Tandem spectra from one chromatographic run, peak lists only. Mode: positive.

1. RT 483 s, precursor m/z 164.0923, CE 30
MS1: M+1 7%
VERY STRONG (above 50% of base peak): 164.0924
WEAK (below 5%): 68.0858 123.0436

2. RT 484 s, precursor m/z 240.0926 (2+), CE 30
VERY STRONG (above 50% of base peak): 84.0447 98.0965 144.1013 174.0576
STRONG (20-50%): 70.0656 76.0219 76.0397 86.9901 130.0495 134.0611 162.0213 179.0476 185.5743 208.5769 217.0903 233.0581 308.0896
MEDIUM (5-20%): 58.9956 72.0811 84.0810 98.0601 105.0005 128.0521 129.1015 136.0387 145.1051 148.5744 157.0636 158.0446 162.5717 186.0763 206.0291 209.5581 245.0572 286.1202 291.0627

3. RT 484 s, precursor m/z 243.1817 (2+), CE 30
VERY STRONG (above 50% of base peak): 102.0914 193.1377 243.1819
STRONG (20-50%): 123.1165 193.6393 202.1064 345.2367
MEDIUM (5-20%): 57.0705 62.0606 70.0656 81.0702 84.0811 85.0651 102.0550 143.0935 164.6089 173.1221 180.1011 215.1510 302.1945 324.2155 346.2396
WEAK (below 5%): 67.0547 72.0812 86.0967 103.0948 114.0549 129.1019 144.1012 145.0491 146.0805 162.0756 194.1407 203.1101 215.6525 245.1484

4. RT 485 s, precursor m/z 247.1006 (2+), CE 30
VERY STRONG (above 50% of base peak): 72.0812 84.0447 112.1119 118.0860 158.1169
STRONG (20-50%): 130.0494 179.0477 184.0960 192.5822 201.1588 215.5848 224.0980 230.1012
MEDIUM (5-20%): 70.0656 76.0219 76.0397 86.0966 98.0601 102.0550 130.1222 141.0690 159.1205 162.0211 164.0714 169.5796 193.0838 216.0863 233.0578 300.1356 308.0894
WEAK (below 5%): 56.0501 69.0703 155.5820 213.1054 224.6001 291.0643

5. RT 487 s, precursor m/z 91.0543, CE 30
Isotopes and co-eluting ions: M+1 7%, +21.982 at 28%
VERY STRONG (above 50% of base peak): 91.0544
MEDIUM (5-20%): 65.0391
WEAK (below 5%): 56.9652 85.9150

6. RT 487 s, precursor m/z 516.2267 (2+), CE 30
VERY STRONG (above 50% of base peak): 126.0546 189.1226 204.0858 274.0906
STRONG (20-50%): 72.0811 96.8401 121.0281 138.0544 167.0333 186.0752 187.1069 197.0436 286.1743 366.1373 375.2213
MEDIUM (5-20%): 84.0445 144.0648 151.0382 154.0492 159.1119 168.0643 179.0330 196.0594 214.0704 215.0538 232.0805 256.0793 275.0935 292.1012 578.2986
WEAK (below 5%): 166.0494 172.0591 178.0491 205.0884 238.0700 376.2255

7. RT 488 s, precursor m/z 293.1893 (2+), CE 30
VERY STRONG (above 50% of base peak): 143.0935 193.1377 202.1064 293.1894
STRONG (20-50%): 123.1165 193.6393 243.1454 245.1483
MEDIUM (5-20%): 57.0705 81.0702 84.0446 84.0811 85.0651 114.5649 116.0704 123.0783 130.0495 143.5952 145.0489 162.0754 165.1066 176.0732 199.1069 203.1099 223.1298 227.1378 243.6469 247.1099 265.1583 302.1947 345.2365 445.2527
WEAK (below 5%): 67.0547 70.0656 156.1012 324.2155

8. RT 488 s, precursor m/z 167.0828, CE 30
VERY STRONG (above 50% of base peak): 121.0839
MEDIUM (5-20%): 120.0805
WEAK (below 5%): 104.0575 108.0524 122.0873 132.0520 150.0625

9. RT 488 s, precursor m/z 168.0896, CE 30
VERY STRONG (above 50% of base peak): 120.0805 122.0874
STRONG (20-50%): 121.0839
MEDIUM (5-20%): 168.0898
WEAK (below 5%): 96.0446 98.0600 103.0542 105.0606 109.0550 122.0607 123.0909 125.0704 126.0546 131.0486 133.0545 140.0701 150.0542 151.0649 151.0860

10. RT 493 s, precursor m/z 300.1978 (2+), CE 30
VERY STRONG (above 50% of base peak): 123.1165 136.0612 143.0935 193.1377 216.1221 250.1531 300.1960
STRONG (20-50%): 102.0914 202.1064
MEDIUM (5-20%): 57.0705 67.0547 70.0656 81.0702 84.0811 85.0650 86.0967 99.0440 114.5650 115.0389 116.0704 137.0655 140.1427 143.5952 159.0645 165.1065 184.1324 193.6394 227.1379 230.1375 245.1484 250.6547 272.1661 302.1944 324.2148 345.2368 459.2676

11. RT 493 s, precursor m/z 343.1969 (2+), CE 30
VERY STRONG (above 50% of base peak): 143.0935 202.1064 243.1454
STRONG (20-50%): 123.1165 145.0490 243.6470 343.1971
MEDIUM (5-20%): 70.0656 81.0702 84.0810 86.0967 116.0704 143.5953 156.1013 162.0756 203.1096 245.1484 324.2144 402.2097 445.2525
WEAK (below 5%): 58.0658 68.0753 72.0812 95.0857 101.0233 102.0914 114.5650 124.1199 173.0914 184.1325 190.1237 227.1383 228.1206 244.1488 256.1535 284.1842

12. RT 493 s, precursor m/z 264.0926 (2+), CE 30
VERY STRONG (above 50% of base peak): 84.0447 146.0958 192.1010
STRONG (20-50%): 76.0219 130.0494 131.0486 162.0212 179.0477 209.5742 232.5767
MEDIUM (5-20%): 76.0397 98.0600 102.0914 103.0542 107.0491 120.0805 123.1165 147.0993 158.0609 181.0637 189.0319 193.1045 202.1065 232.0742 233.0578 233.0783 241.0899 241.5910 291.0631 308.0893
WEAK (below 5%): 86.0967 122.0710 144.0109 149.0591 210.0750 245.0578

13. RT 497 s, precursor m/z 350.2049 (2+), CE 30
VERY STRONG (above 50% of base peak): 143.0935 202.1064 250.1531
STRONG (20-50%): 123.1165 216.1221 243.1454 350.2050
MEDIUM (5-20%): 81.0702 84.0810 115.0387 143.5952 145.0489 156.1014 159.0645 184.1324 243.6469 245.1484 250.6548 324.2150
WEAK (below 5%): 58.0657 70.0656 99.0441 102.0914 114.5649 124.1200 140.1427 162.0754 203.1099 217.1254 227.1379 228.1219 263.1612 341.2424 402.2105 416.2257 459.2677

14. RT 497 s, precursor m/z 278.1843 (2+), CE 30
VERY STRONG (above 50% of base peak): 171.1246
STRONG (20-50%): 58.0650 123.1165 149.0227 202.1065 258.1685
MEDIUM (5-20%): 74.0597 81.0702 114.0661 115.0385 140.1426 150.0544 159.0646 171.6263 215.1379 216.1221 230.1743
WEAK (below 5%): 57.0698 70.0648 84.0439 84.0810 86.0966 95.0848 99.0440 102.0909 122.0803 124.1193 145.0491 184.1327 203.1105 212.1641 233.1307 259.1703 301.2107 324.2182 416.2297

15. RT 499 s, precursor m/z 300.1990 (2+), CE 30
VERY STRONG (above 50% of base peak): 89.0599 133.0854 193.1377 283.1739
STRONG (20-50%): 102.0914 123.1165 158.1168 193.6394 202.1064 255.1689 300.1964
MEDIUM (5-20%): 58.0657 62.0607 70.0656 81.0704 84.0810 86.0968 112.1118 116.0708 136.0616 143.0937 159.0649 177.1110 216.1221 250.1537 284.1786 302.1958 324.2157 345.2369
WEAK (below 5%): 72.0813 115.0387 145.0491 169.0757 194.1405 206.1452 416.2267

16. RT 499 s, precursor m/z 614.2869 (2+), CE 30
VERY STRONG (above 50% of base peak): 274.0908
STRONG (20-50%): 121.0282 126.0546 167.0332 197.0437 204.0858 286.1747 292.1012 357.2115 456.2795
MEDIUM (5-20%): 116.0704 138.0544 144.0650 151.0384 159.1121 168.0649 171.1121 179.0332 186.0752 187.1069 196.0597 214.0700 215.0543 232.0807 256.0803 275.0941 339.2009 358.2148 366.1376 428.2850 438.2692 457.2823 659.3580
WEAK (below 5%): 166.0491 172.0596 270.1794

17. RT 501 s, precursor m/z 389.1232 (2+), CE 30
VERY STRONG (above 50% of base peak): 84.0447 130.0495
MEDIUM (5-20%): 76.0397 112.0392 213.9980 222.0699 253.0336 270.0601 273.0888 324.6024 355.0764 373.0869 502.1286 519.1556
WEAK (below 5%): 55.0184 57.0705 74.0063 86.0967 123.1164 129.0654 131.0531 145.0599 177.0322 179.0476 199.0704 257.0757 264.5755 317.0250 325.1034 351.6072 356.0807 380.6100 389.1245 399.1030 427.0976 573.1650

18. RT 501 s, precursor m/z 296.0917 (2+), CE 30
VERY STRONG (above 50% of base peak): 196.0543 251.5681
STRONG (20-50%): 84.0447 123.1165 130.0495 179.0478 195.0467
MEDIUM (5-20%): 57.0705 73.0288 76.0220 76.0397 81.0701 120.0112 120.0805 136.0613 143.0934 145.0605 158.0267 164.0925 166.0857 167.0518 167.0888 171.0757 181.0298 197.0598 202.0394 202.1066 228.5654 229.0351 232.0505 233.0580 237.5709 243.1457 252.0701 307.0821 308.0892

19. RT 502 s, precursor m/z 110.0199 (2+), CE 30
VERY STRONG (above 50% of base peak): 87.0043 88.0044 97.0096
STRONG (20-50%): 113.9635
MEDIUM (5-20%): 69.0703 77.9990 82.0654 96.0094 98.5121 99.5123 106.0148 115.9639 131.9737 133.9743
WEAK (below 5%): 55.0548 67.4914 68.0499 69.7126 78.9991 83.0493 83.0606 86.5057 87.5060 89.5070 108.5175 116.9714 138.9798 154.9895

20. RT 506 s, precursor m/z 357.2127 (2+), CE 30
VERY STRONG (above 50% of base peak): 143.0935 216.1221 250.1531
STRONG (20-50%): 123.1165 159.0645 202.1064 250.6547 357.2126
MEDIUM (5-20%): 81.0702 84.0811 99.0441 102.0913 115.0388 143.5952 145.0489 156.1012 176.0909 184.1325 217.1256 324.2153 416.2257 459.2684
WEAK (below 5%): 58.0658 114.5649 124.1198 140.1426 203.1095 228.1218 242.1369 243.1451 245.1485 251.1555 263.1607 291.1918 341.2422 417.2290

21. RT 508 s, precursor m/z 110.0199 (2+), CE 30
VERY STRONG (above 50% of base peak): 87.0043 88.0045 97.0096
STRONG (20-50%): 113.9635
MEDIUM (5-20%): 69.0703 77.9991 82.0654 87.5057 96.0094 98.5121 99.5123 106.0147 115.9639 131.9738 133.9741
WEAK (below 5%): 55.0549 68.0500 69.6394 72.9377 78.9993 83.0494 83.0607 86.5059 89.5068 90.9479 94.0120 108.5172 116.9719 138.9797 154.9895

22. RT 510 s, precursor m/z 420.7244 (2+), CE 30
VERY STRONG (above 50% of base peak): 86.0967
STRONG (20-50%): 110.0712 132.1014
MEDIUM (5-20%): 60.0449 72.0812 74.0604 102.0549 130.0494 136.0612 237.1334 267.1073 323.1697 467.2230 560.2429 596.2640 597.2672 709.3484
WEAK (below 5%): 69.0703 84.0446 87.0999 213.0863 239.1123 249.0969 266.1484 276.6588 280.6256 302.1650 323.6711 338.1804 362.1797 366.1757 381.7092 402.7140 431.2016 468.2249 710.3528

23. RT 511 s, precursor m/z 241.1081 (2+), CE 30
VERY STRONG (above 50% of base peak): 84.0810 160.0420
STRONG (20-50%): 114.0370 130.0858
MEDIUM (5-20%): 91.0544 141.1016 147.1121 161.0453 204.1337 217.0631 220.0418
WEAK (below 5%): 68.4868 70.0656 85.0844 87.0265 96.8430 116.0702 120.0806 129.1017 131.0889 142.0316 148.0749 148.1153 159.9682 162.0370 172.0598 175.0860 176.0699 176.0934 195.0753 196.0963 198.1013 200.0367 203.0804 322.1734 335.1045

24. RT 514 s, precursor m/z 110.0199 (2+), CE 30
VERY STRONG (above 50% of base peak): 87.0043
STRONG (20-50%): 88.0045 97.0096 113.9635
MEDIUM (5-20%): 77.9991 82.0654 87.5057 96.0094 98.5121 99.5123 106.0148 115.9639 131.9738 133.9742
WEAK (below 5%): 55.0548 66.4913 68.0500 69.0704 69.1206 72.9377 78.9992 83.0494 83.0606 86.5059 89.5070 96.5107 108.5175 116.9717 138.9796 154.9895

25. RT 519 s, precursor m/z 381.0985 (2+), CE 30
VERY STRONG (above 50% of base peak): 160.0420
STRONG (20-50%): 114.0370 298.0511
MEDIUM (5-20%): 130.0495 161.0457 176.0699 177.0321 217.0632 220.0416 231.0423 235.0194 473.1136
WEAK (below 5%): 70.0656 84.0448 91.0544 116.0705 120.0807 122.0268 145.0600 148.0751 162.0371 177.9985 179.0480 195.0251 199.0702 211.0190 265.0299 295.0733 297.0894 299.0540 335.1043 352.0614 427.0936 474.1168 527.1240 528.1293

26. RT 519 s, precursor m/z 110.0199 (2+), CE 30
VERY STRONG (above 50% of base peak): 87.0043
STRONG (20-50%): 88.0045 97.0097 113.9635
MEDIUM (5-20%): 77.9990 82.0655 96.0094 98.5121 99.5123 106.0147 115.9639 131.9738 133.9743
WEAK (below 5%): 55.0549 66.4914 68.0500 69.0704 78.9993 83.0494 86.5059 87.5056 90.9480 108.5175 116.9719 138.9795 154.9893

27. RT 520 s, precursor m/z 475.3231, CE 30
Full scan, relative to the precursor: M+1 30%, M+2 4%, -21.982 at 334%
VERY STRONG (above 50% of base peak): 475.3235
WEAK (below 5%): 52.9256

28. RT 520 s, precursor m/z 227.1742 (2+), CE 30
VERY STRONG (above 50% of base peak): 114.0912
MEDIUM (5-20%): 96.0809 113.1072 115.0946 209.1640 227.1743 322.2473 340.2577
WEAK (below 5%): 69.0704 79.0547 100.1120 181.9501 210.1672 323.2548 341.2610

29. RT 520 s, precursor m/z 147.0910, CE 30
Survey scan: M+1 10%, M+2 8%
VERY STRONG (above 50% of base peak): 147.0910
WEAK (below 5%): 79.0544 84.0445 102.0548 106.0650 119.0852 123.9640 130.0285

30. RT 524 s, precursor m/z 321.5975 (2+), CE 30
VERY STRONG (above 50% of base peak): 160.0420
STRONG (20-50%): 114.0371
MEDIUM (5-20%): 76.0219 91.0544 161.0458 162.0213 179.0477 217.0631 218.0583 220.0412 233.0577 290.0952 308.0893 336.0995
WEAK (below 5%): 70.0655 84.0448 87.0266 116.0163 116.0704 120.0805 123.1165 130.0494 136.0753 142.0317 143.0938 144.0107 148.0749 162.0373 176.0699 187.0529 219.0610 245.0575 318.0898 335.1038 337.1021 408.1196

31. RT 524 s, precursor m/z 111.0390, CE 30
VERY STRONG (above 50% of base peak): 88.0045 97.0096
STRONG (20-50%): 89.0021 98.0073
MEDIUM (5-20%): 55.0549 69.0704 106.0147
WEAK (below 5%): 56.0500 57.9354 67.0547 68.0499 69.0340 70.9422 70.9582 78.9991 79.9969 83.0495 83.0605 84.0446 84.0810 87.0042 93.0699 94.0651 95.0121 96.0096 107.0122

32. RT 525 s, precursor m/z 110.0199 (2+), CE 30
VERY STRONG (above 50% of base peak): 87.0043
STRONG (20-50%): 88.0044 97.0096 113.9635
MEDIUM (5-20%): 77.9990 87.5058 96.0094 98.5121 99.5122 115.9638 131.9738 133.9741
WEAK (below 5%): 55.0548 66.4911 68.0499 69.0703 72.9375 74.9979 78.9992 82.0654 83.0494 86.5059 89.5070 99.0134 106.0148 108.5174 116.9717 138.9794 154.9898

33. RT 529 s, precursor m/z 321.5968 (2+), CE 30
VERY STRONG (above 50% of base peak): 160.0420
STRONG (20-50%): 114.0370
MEDIUM (5-20%): 76.0219 91.0544 161.0456 162.0212 179.0476 217.0631 218.0583 220.0409 233.0574 290.0956 308.0892 336.0994 408.1201
WEAK (below 5%): 58.9955 70.0656 84.0446 87.0264 92.0578 116.0164 116.0704 120.0806 130.0493 136.0751 142.0314 144.0110 148.0750 162.0374 176.0698 187.0531 193.1382 219.0600 245.0578 318.0889 337.1017

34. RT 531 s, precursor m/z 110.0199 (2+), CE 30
VERY STRONG (above 50% of base peak): 87.0043 97.0096
STRONG (20-50%): 88.0044 113.9635
MEDIUM (5-20%): 69.0704 77.9990 86.5058 96.0094 98.5121 99.5123 115.9638 131.9738 133.9741
WEAK (below 5%): 55.0548 66.4915 68.0499 78.9993 82.0653 83.0493 87.5059 89.5073 94.0120 106.0150 108.5174 116.9716 138.9798 154.9903

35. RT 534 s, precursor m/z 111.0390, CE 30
VERY STRONG (above 50% of base peak): 88.0044 97.0096
STRONG (20-50%): 89.0021 98.0073
MEDIUM (5-20%): 55.0549 69.0703 106.0147
WEAK (below 5%): 56.0501 57.9352 68.0500 69.0340 70.9421 70.9583 78.9990 79.9971 83.0494 83.0606 84.0447 84.0810 87.0042 93.0702 94.0288 95.0122 100.0136 107.0122

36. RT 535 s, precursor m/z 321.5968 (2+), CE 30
VERY STRONG (above 50% of base peak): 160.0420
STRONG (20-50%): 114.0370 336.0996
MEDIUM (5-20%): 76.0219 91.0544 123.1167 162.0214 176.0696 179.0475 217.0630 218.0585 220.0410 233.0574 308.0899 408.1228
WEAK (below 5%): 69.3994 70.0654 81.0701 84.0445 115.0403 116.0163 116.0701 120.0805 130.0496 136.0751 142.0316 143.0937 161.0447 162.0371 170.0261 202.1063 219.0612 245.0580 290.0934 335.1044 337.1025

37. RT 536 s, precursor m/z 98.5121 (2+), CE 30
VERY STRONG (above 50% of base peak): 81.0702
STRONG (20-50%): 79.0546
MEDIUM (5-20%): 55.0548 57.0341 70.0656 87.0042
WEAK (below 5%): 53.0392 55.0185 56.0501 56.9653 57.9353 65.0391 69.0339 69.0704 71.0496 71.0609 72.9377 83.0131 88.0045 97.0095 98.5120 100.0394 100.0756 113.9637 115.9639 116.9942 131.9736

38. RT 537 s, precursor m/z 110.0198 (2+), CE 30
VERY STRONG (above 50% of base peak): 87.0043 88.0044
STRONG (20-50%): 96.0094 97.0096 113.9634
MEDIUM (5-20%): 69.0704 77.9990 87.5057 98.5120 99.5122 115.9638 131.9737 133.9741
WEAK (below 5%): 55.0549 66.4914 68.0499 72.9376 78.9993 82.0655 86.5057 89.5069 99.0132 106.0148 108.5173 116.9717 138.9795 154.9895

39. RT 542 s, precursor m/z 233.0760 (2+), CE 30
VERY STRONG (above 50% of base peak): 55.0549 83.0858 145.0601 236.9986
MEDIUM (5-20%): 76.0396 84.0891 109.9728 130.0495 133.9723 169.0347 190.9934 192.0368 204.0428 236.0146
WEAK (below 5%): 59.9908 70.0291 75.9855 76.0219 84.0447 99.0555 101.0170 130.5380 132.9883 136.0388 142.0316 146.0635 153.5411 160.5215 170.0269 177.0325 199.0708 211.0705 238.0011 238.9936 245.0585 274.1027

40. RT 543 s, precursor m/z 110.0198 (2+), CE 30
VERY STRONG (above 50% of base peak): 87.0043
STRONG (20-50%): 88.0044 97.0096 113.9635
MEDIUM (5-20%): 77.9990 96.0094 98.5120 99.5122 115.9638 131.9738 133.9740
WEAK (below 5%): 55.0548 66.4913 68.0501 69.0703 72.9376 82.0653 83.0495 86.5058 87.5058 94.0119 106.0148 108.5175 112.9667 116.9717 154.9894

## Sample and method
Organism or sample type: Homo sapiens
Method: positive mode, HSS T3 reversed phase
Treatment: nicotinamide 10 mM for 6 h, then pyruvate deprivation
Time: 72 h pyruvate deprivation
Genotype: SIRT3 knockdown (shSIRT3)
Material: colorectal cancer cells
Strain: RKO
Data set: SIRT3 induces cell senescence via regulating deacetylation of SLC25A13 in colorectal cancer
